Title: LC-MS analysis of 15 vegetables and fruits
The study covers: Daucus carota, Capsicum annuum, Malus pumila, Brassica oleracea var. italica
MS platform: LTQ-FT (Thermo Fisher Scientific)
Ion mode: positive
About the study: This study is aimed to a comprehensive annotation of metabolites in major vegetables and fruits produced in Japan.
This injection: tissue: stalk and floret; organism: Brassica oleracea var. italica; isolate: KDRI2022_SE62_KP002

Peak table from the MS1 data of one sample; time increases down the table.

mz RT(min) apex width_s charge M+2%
736.512 49.81 1.2e4 45 - -
199.029 49.81 1.1e4 211 - -
789.110 49.81 9.3e3 26 - -
292.212 49.89 3.5e4 22 - -
239.164 49.89 2.7e4 13 - -
816.546 49.89 1.7e4 18 - -
462.251 49.95 1.1e5 17 - -
749.339 49.95 6.5e4 20 1 -
716.366 49.95 4.8e4 29 1 -
444.241 49.95 4.4e4 12 - -
680.342 49.95 1.9e4 39 - -
1124.116 49.95 1.8e4 19 - -
959.671 49.95 1.5e4 32 - -
178.035 50.03 7.7e4 24 - -
737.229 50.03 5.5e4 19 - -
555.345 50.09 3.7e4 19 2 -
432.242 50.09 3.0e4 11 - -
385.088 50.09 2.9e4 15 - -
593.187 50.09 1.8e4 18 - -
779.314 50.15 7.6e4 23 1 -
362.253 50.21 2.2e4 14 - -
309.206 50.21 2.2e4 18 - -
617.259 50.27 5.5e4 22 1 -
521.129 50.27 2.8e4 19 - -
809.325 50.27 2.8e4 15 - -
674.481 50.27 1.5e4 42 - -
690.275 50.27 1.0e4 26 - -
554.189 50.32 5.5e4 22 1 -
468.150 50.32 3.2e4 22 - -
632.258 50.39 4.6e4 15 1 -
731.689 50.39 3.7e4 19 3 -
335.159 50.39 2.1e4 15 - -
502.179 50.39 1.6e4 19 - -
193.049 50.46 9.4e4 26 1 -
707.218 50.46 5.1e4 22 1 -
756.213 50.46 2.3e4 23 - -
613.778 50.46 2.2e4 33 - -
673.324 50.46 1.2e4 36 - -
1127.613 50.46 1.0e4 19 - -
585.270 50.52 1.1e5 15 1 -
